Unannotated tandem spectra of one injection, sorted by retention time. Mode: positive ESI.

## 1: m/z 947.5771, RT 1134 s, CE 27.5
{91.9495, 1.000} {285.7145, 0.471} {920.0912, 0.464} {90.9770, 0.457} {908.0886, 0.444} {65.9268, 0.416} {761.8851, 0.407} {151.1823, 0.355}

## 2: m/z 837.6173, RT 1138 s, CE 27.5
{769.6341, 1.000} {91.9507, 0.944} {400.2129, 0.243} {91.9558, 0.241} {164.1658, 0.239} {672.1014, 0.238} {257.8291, 0.231} {750.7944, 0.231} {116.8773, 0.219} {102.8953, 0.192}

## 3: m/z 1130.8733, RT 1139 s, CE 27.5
{184.0739, 1.000} {91.9491, 0.301} {91.9554, 0.099} {1034.6581, 0.077} {866.3956, 0.076} {125.0006, 0.072} {135.9746, 0.057} {93.0242, 0.052}

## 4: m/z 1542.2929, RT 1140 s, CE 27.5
{796.6534, 1.000} {770.6293, 0.736} {795.6424, 0.651} {769.6302, 0.646} {821.6656, 0.353} {467.4083, 0.284} {809.4611, 0.254} {641.1185, 0.252} {222.0567, 0.249} {149.6051, 0.241} {129.9143, 0.225} {161.1175, 0.218} {291.0486, 0.215}

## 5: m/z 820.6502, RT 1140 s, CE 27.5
{91.9525, 1.000} {820.6478, 0.754} {613.3394, 0.245} {121.0161, 0.215}

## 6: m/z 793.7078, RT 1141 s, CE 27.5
{91.9532, 1.000} {91.9479, 0.658} {81.0704, 0.558} {705.9152, 0.531} {95.0857, 0.530} {538.7643, 0.489} {401.7918, 0.457} {84.9341, 0.418}

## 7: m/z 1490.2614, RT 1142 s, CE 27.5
{769.6338, 1.000} {796.6503, 0.665} {1070.6112, 0.507} {231.2656, 0.383} {569.4593, 0.369} {154.0828, 0.335}

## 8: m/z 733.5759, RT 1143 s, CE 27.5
{91.9541, 1.000} {184.0730, 0.571} {656.1660, 0.533} {411.0174, 0.499} {194.1647, 0.493} {193.2141, 0.473} {90.0349, 0.426} {64.0882, 0.378} {81.0760, 0.372}

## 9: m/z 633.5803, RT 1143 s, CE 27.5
{633.5784, 1.000} {91.9484, 0.304} {91.9543, 0.286} {93.0373, 0.267} {579.4726, 0.180} {454.4825, 0.169} {588.4587, 0.167} {215.0875, 0.157} {445.7379, 0.155} {141.9489, 0.147}

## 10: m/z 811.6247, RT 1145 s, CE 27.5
{184.0740, 1.000} {91.9515, 0.703} {597.1791, 0.213} {233.7987, 0.172} {287.9422, 0.171} {262.0364, 0.168} {340.0078, 0.161} {156.0931, 0.154} {333.0015, 0.152} {101.0317, 0.136} {71.0497, 0.117}

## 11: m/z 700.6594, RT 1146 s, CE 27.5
{700.6616, 1.000} {91.9541, 0.231} {91.9480, 0.148} {573.9776, 0.106} {124.8439, 0.104} {311.1191, 0.101} {50.0459, 0.095} {80.9950, 0.092} {51.0582, 0.092}

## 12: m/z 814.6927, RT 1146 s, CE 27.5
{184.0743, 1.000} {91.9499, 0.483} {647.2388, 0.164} {71.0857, 0.152} {534.9182, 0.147}

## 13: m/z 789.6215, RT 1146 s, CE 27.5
{184.0742, 1.000} {91.9491, 0.198} {91.9550, 0.164} {185.0778, 0.147} {682.4564, 0.103} {391.7026, 0.095} {732.7634, 0.095} {233.2129, 0.092} {170.1268, 0.088} {397.3074, 0.087} {259.9805, 0.084}

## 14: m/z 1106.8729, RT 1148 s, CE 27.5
{184.0742, 1.000} {91.9494, 0.301} {91.9557, 0.111} {124.9998, 0.094} {494.2614, 0.070} {132.1417, 0.065} {720.5415, 0.065}

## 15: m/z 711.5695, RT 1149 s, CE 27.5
{343.2259, 1.000} {91.9504, 0.383} {711.5713, 0.318} {577.2260, 0.119} {258.2061, 0.118} {504.8620, 0.115} {601.0223, 0.108} {536.1222, 0.097}

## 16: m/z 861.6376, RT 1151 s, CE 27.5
{91.9502, 1.000} {184.0739, 0.721} {389.8629, 0.592} {626.3492, 0.554} {135.0679, 0.519} {149.9833, 0.494} {152.8180, 0.465}

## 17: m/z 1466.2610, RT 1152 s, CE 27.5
{757.6273, 1.000} {758.6332, 0.836} {731.6096, 0.458} {489.3918, 0.307} {1079.2651, 0.301} {358.7408, 0.248} {396.3718, 0.244} {238.7610, 0.239} {126.0935, 0.226} {104.9421, 0.206}

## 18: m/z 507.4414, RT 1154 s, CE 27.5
{91.9533, 1.000} {95.0860, 0.899} {83.0860, 0.650} {85.1016, 0.633} {507.4412, 0.589} {109.1014, 0.507} {121.1017, 0.490} {71.0858, 0.408} {374.2603, 0.380} {218.1063, 0.374} {94.9165, 0.359} {163.8442, 0.358} {81.0702, 0.344} {98.9845, 0.342}

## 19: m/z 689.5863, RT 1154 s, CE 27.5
{321.2407, 1.000} {689.5940, 0.628} {91.9510, 0.572}

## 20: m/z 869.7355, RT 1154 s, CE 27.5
{91.9511, 1.000} {652.0675, 0.297} {122.0263, 0.289} {189.1420, 0.280} {159.0535, 0.262} {95.0858, 0.235} {215.0079, 0.221}

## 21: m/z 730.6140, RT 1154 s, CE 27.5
{91.9509, 1.000} {90.8388, 0.302} {79.4986, 0.296} {88.1367, 0.293} {80.4656, 0.281} {76.4910, 0.273} {98.9826, 0.268} {71.3466, 0.264} {66.2964, 0.256} {67.8792, 0.250}

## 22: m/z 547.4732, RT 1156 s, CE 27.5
{91.9489, 1.000} {95.0859, 0.710} {326.2809, 0.422} {332.2230, 0.375} {337.6654, 0.360} {81.0700, 0.340} {61.0034, 0.271}

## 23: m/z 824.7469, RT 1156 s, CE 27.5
{184.0751, 1.000} {467.3248, 0.861} {220.8750, 0.809} {177.1111, 0.786} {78.8842, 0.689} {245.8303, 0.650}

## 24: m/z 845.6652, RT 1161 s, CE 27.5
{845.6655, 1.000} {91.9486, 0.235} {495.4364, 0.222} {91.9544, 0.196} {589.4274, 0.168} {517.4236, 0.148} {351.2311, 0.117} {252.7341, 0.112} {446.4078, 0.112} {714.9999, 0.111} {575.7746, 0.103} {531.4448, 0.102} {237.8517, 0.101} {606.4899, 0.100}

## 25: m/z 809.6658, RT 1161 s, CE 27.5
{809.6591, 1.000} {91.9523, 0.761} {184.0738, 0.338} {529.4225, 0.200} {583.6683, 0.199} {136.0107, 0.167} {78.9101, 0.143}

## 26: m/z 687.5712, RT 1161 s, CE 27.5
{319.2253, 1.000} {687.5710, 0.462} {91.9507, 0.413} {109.1495, 0.134} {200.8159, 0.119} {388.9246, 0.112} {75.9401, 0.096} {71.9790, 0.091}

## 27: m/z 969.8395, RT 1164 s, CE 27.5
{184.0741, 1.000} {91.9487, 0.046} {86.0968, 0.044}

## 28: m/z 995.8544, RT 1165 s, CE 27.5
{184.0741, 1.000} {91.9524, 0.190} {91.9471, 0.056} {861.0425, 0.038} {848.6503, 0.038} {86.0969, 0.031}

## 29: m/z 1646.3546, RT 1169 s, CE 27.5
{848.6861, 1.000} {847.6691, 0.712} {1213.1033, 0.576} {736.5104, 0.479} {917.7802, 0.461} {607.0357, 0.419} {393.4310, 0.377} {301.2406, 0.346} {218.9734, 0.329} {191.6872, 0.284} {132.2797, 0.232} {127.1108, 0.192}

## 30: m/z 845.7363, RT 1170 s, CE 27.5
{91.9510, 1.000} {95.0858, 0.412} {81.0703, 0.335} {673.6347, 0.332} {121.1015, 0.308} {759.0419, 0.287} {838.4150, 0.268} {237.1002, 0.254} {304.3806, 0.254}

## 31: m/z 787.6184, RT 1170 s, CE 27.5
{184.0740, 1.000} {91.9517, 0.160} {185.0785, 0.107} {329.8576, 0.073} {705.1023, 0.072} {422.7297, 0.072} {221.1372, 0.068} {87.1050, 0.066} {426.4388, 0.064} {207.9064, 0.063} {252.0397, 0.062} {69.9331, 0.055} {93.9665, 0.053}

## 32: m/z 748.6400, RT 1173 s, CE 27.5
{748.6445, 1.000} {498.4548, 0.149} {469.4198, 0.136} {95.0864, 0.128} {497.4497, 0.125} {71.0860, 0.117} {91.9542, 0.111} {109.1024, 0.103} {57.0705, 0.103} {491.3996, 0.091} {91.9483, 0.088} {519.4358, 0.088} {85.1020, 0.087} {526.4828, 0.086}

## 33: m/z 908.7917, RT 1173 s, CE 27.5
{95.0860, 1.000} {91.9491, 0.788} {109.1017, 0.690} {91.9546, 0.652} {183.1744, 0.651} {411.3462, 0.550} {81.0705, 0.494} {521.4567, 0.472} {85.1017, 0.409} {439.3797, 0.409} {123.1170, 0.407} {71.0860, 0.406} {83.0858, 0.384} {214.8880, 0.369}

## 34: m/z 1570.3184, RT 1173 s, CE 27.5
{821.6725, 1.000} {847.6883, 0.735} {1520.5193, 0.329} {1076.6169, 0.312} {1066.5934, 0.293} {610.4587, 0.290} {485.3916, 0.265} {589.8010, 0.256} {515.3479, 0.233} {345.8950, 0.201} {180.3695, 0.156} {126.9601, 0.153} {137.6980, 0.135}

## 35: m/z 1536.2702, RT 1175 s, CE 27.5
{745.6353, 1.000} {746.6387, 0.917} {489.3905, 0.119} {1199.9197, 0.076} {458.4427, 0.066} {1462.5354, 0.065} {383.0123, 0.062} {691.6873, 0.059} {627.6898, 0.057} {345.3589, 0.054} {176.0998, 0.053}

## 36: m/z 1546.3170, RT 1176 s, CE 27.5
{797.6652, 1.000} {771.6501, 0.621} {823.6793, 0.187} {543.4385, 0.122} {521.4608, 0.101} {515.4084, 0.088} {493.4255, 0.064} {571.4719, 0.064} {467.4135, 0.057} {745.6360, 0.057} {489.3956, 0.044} {597.4908, 0.042} {549.4929, 0.041} {569.4567, 0.041}

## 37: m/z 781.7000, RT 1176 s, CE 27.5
{59.0610, 1.000} {91.9503, 0.772} {193.8859, 0.255} {648.0455, 0.232} {96.8554, 0.177} {60.8982, 0.161} {65.9405, 0.154}

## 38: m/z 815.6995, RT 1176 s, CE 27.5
{184.0740, 1.000} {747.6407, 0.643} {91.9507, 0.247} {658.8361, 0.116} {459.4197, 0.105} {192.9219, 0.104} {141.8792, 0.102} {623.2263, 0.098} {319.1687, 0.098} {110.0134, 0.090}

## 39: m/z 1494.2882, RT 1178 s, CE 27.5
{771.6500, 1.000} {772.6538, 0.942} {745.6346, 0.530} {746.6383, 0.482} {489.3922, 0.149} {467.4112, 0.122} {543.4398, 0.099} {521.4587, 0.081} {571.4743, 0.077} {549.4902, 0.077} {517.4252, 0.073} {490.3950, 0.073} {468.4158, 0.056} {572.4747, 0.054}

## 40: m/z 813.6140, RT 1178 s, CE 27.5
{745.6348, 1.000} {184.0738, 0.393} {91.9525, 0.214} {495.4450, 0.130} {545.4573, 0.114} {489.3921, 0.111} {517.4258, 0.108} {90.9773, 0.106} {467.4095, 0.104} {523.4732, 0.098} {95.0862, 0.064} {183.1759, 0.064} {439.3778, 0.045} {109.1019, 0.041}

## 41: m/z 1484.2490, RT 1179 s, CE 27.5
{1250.9470, 1.000} {945.7683, 0.827} {862.2698, 0.756} {459.2786, 0.748} {426.1149, 0.736} {382.0520, 0.688}

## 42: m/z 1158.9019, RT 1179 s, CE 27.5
{184.0741, 1.000} {91.9510, 0.242} {86.0968, 0.069} {625.1735, 0.065} {547.7139, 0.056} {481.1370, 0.055} {552.0156, 0.050} {513.1559, 0.048} {128.0346, 0.045}

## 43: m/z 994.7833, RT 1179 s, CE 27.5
{91.9489, 1.000} {91.9550, 0.623} {278.1109, 0.457} {520.9789, 0.437} {595.6924, 0.402} {387.0023, 0.369} {480.7199, 0.346} {238.2406, 0.335} {88.0615, 0.290}

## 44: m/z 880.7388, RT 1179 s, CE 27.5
{91.9486, 1.000} {91.9547, 0.661} {295.2102, 0.374} {535.5581, 0.367} {257.8940, 0.364} {385.2391, 0.324} {186.1623, 0.297} {79.8960, 0.279}

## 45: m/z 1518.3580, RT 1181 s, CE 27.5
{496.4455, 1.000} {495.4412, 0.950} {523.4708, 0.669} {467.4117, 0.621} {524.4772, 0.574} {519.4452, 0.562} {520.4439, 0.535} {109.1016, 0.513} {576.5146, 0.483} {548.4818, 0.460} {497.4484, 0.445} {522.4604, 0.442} {521.4525, 0.440} {468.4153, 0.428}

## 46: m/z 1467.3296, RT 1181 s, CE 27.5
{745.6351, 1.000} {523.4739, 0.190} {524.4797, 0.178} {467.4096, 0.174} {468.4138, 0.166} {525.4837, 0.165} {495.4420, 0.136} {497.4472, 0.134} {469.4167, 0.130} {496.4434, 0.130} {440.3813, 0.114} {439.3799, 0.112} {545.4543, 0.105} {109.1016, 0.102}

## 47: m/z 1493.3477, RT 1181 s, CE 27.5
{771.6505, 1.000} {745.6342, 0.604} {467.4103, 0.230} {468.4150, 0.192} {524.4737, 0.185} {523.4659, 0.179} {550.4865, 0.123} {489.3895, 0.120} {549.4852, 0.119} {183.1747, 0.117} {495.4383, 0.111} {522.4579, 0.093} {496.4449, 0.089} {109.1019, 0.088}

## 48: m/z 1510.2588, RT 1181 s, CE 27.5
{287.9785, 1.000} {490.0853, 0.969} {620.2159, 0.963} {405.7654, 0.942} {186.2884, 0.940} {146.4770, 0.879} {809.6537, 0.875} {112.2852, 0.867} {771.7315, 0.864} {309.7065, 0.861} {743.6442, 0.836} {151.9913, 0.800} {233.5265, 0.782} {122.2763, 0.773}

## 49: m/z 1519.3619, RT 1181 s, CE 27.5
{797.6681, 1.000} {745.6401, 0.289} {771.6465, 0.203} {496.4459, 0.157} {495.4410, 0.149} {468.4167, 0.130} {541.4244, 0.081} {497.4487, 0.081} {467.4144, 0.075} {569.4554, 0.074} {1216.8009, 0.073} {576.5035, 0.072} {292.1722, 0.069} {517.4165, 0.068}

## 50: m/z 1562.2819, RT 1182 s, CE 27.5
{771.6540, 1.000} {745.6389, 0.502} {733.8168, 0.411} {809.2899, 0.399} {544.3112, 0.339} {462.7357, 0.311} {208.0942, 0.256} {159.1601, 0.246} {139.3577, 0.205} {118.6472, 0.205} {112.3746, 0.172}

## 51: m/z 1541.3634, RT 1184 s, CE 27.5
{519.4426, 1.000} {521.4580, 0.960} {495.4442, 0.658} {467.4127, 0.542} {601.5194, 0.486} {520.4483, 0.422} {522.4609, 0.409} {547.4734, 0.390} {109.1016, 0.350} {575.5070, 0.297} {523.4739, 0.292} {549.4895, 0.289} {493.4264, 0.266} {183.1743, 0.262}

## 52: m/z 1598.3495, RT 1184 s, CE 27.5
{823.6812, 1.000} {797.6658, 0.687} {541.4227, 0.121} {519.4431, 0.073} {543.4420, 0.069} {849.6985, 0.059} {623.5003, 0.057} {521.4594, 0.053} {517.4256, 0.049} {495.4448, 0.037} {569.4572, 0.037} {547.4736, 0.036} {597.4854, 0.035} {874.7046, 0.034}

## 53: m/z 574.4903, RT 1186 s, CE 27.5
{91.9518, 1.000} {95.0859, 0.998} {81.0703, 0.963} {574.4930, 0.593} {109.1019, 0.574} {97.1017, 0.478} {69.0703, 0.467} {83.0859, 0.440} {67.0547, 0.413} {57.0707, 0.344} {459.2307, 0.325} {157.1747, 0.294} {404.7805, 0.286}

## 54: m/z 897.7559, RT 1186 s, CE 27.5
{897.7496, 1.000} {91.9549, 0.507} {95.0861, 0.470} {91.9489, 0.445} {321.2432, 0.403} {849.9583, 0.381} {615.5085, 0.350} {841.7951, 0.342} {81.0707, 0.316} {340.3320, 0.311} {457.6965, 0.297} {69.0027, 0.243}

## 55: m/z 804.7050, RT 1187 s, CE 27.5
{91.9522, 1.000} {485.9062, 0.257} {778.2642, 0.251} {153.0390, 0.244} {173.8598, 0.224} {330.1817, 0.214} {264.7825, 0.205} {71.0964, 0.188}

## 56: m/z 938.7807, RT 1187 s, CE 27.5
{91.9535, 1.000} {262.2550, 0.536} {639.4788, 0.367} {467.8454, 0.340} {429.6732, 0.338} {314.0702, 0.315} {69.0159, 0.278} {105.8593, 0.259}

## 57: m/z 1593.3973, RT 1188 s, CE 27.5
{519.4454, 1.000} {521.4606, 0.780} {522.4623, 0.762} {495.4403, 0.620} {575.5132, 0.558} {1393.8285, 0.532} {755.2370, 0.488} {1483.1896, 0.478} {520.4490, 0.452} {684.7748, 0.446} {684.9061, 0.445} {548.4926, 0.444} {286.1941, 0.344} {262.2131, 0.318}

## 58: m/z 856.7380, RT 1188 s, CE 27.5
{91.9489, 1.000} {91.9551, 0.643} {109.1019, 0.516} {95.0860, 0.515} {81.0702, 0.494} {119.0857, 0.436} {184.0729, 0.430} {322.1701, 0.402} {237.8086, 0.370} {122.8471, 0.341} {309.7492, 0.298} {97.1018, 0.296} {80.9481, 0.290}

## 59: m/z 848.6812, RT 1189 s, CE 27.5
{848.6827, 1.000} {91.9485, 0.283} {91.9543, 0.282} {74.0966, 0.227} {518.4167, 0.158} {504.3879, 0.146} {717.9730, 0.142} {750.7524, 0.132} {293.2072, 0.131} {328.7479, 0.121}

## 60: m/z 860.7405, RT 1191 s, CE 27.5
{91.9526, 1.000} {60.0814, 0.667} {60.0563, 0.459} {197.8477, 0.250} {184.0740, 0.242} {530.1059, 0.235} {238.7966, 0.230} {331.6719, 0.228} {161.9351, 0.209} {126.1498, 0.192} {127.1408, 0.188}

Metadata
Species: Mus musculus
Instrument: Thermo Q Exactive Orbitrap
Run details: material: blood plasma; medium: linoleic acid-enriched diet; treatment: dimethyl fumarate; diet: LA; sample source: Plasma; chromatography: Reversed phase; Thermo Acclaim C30 (150 x 2.1mm,3um)
Project: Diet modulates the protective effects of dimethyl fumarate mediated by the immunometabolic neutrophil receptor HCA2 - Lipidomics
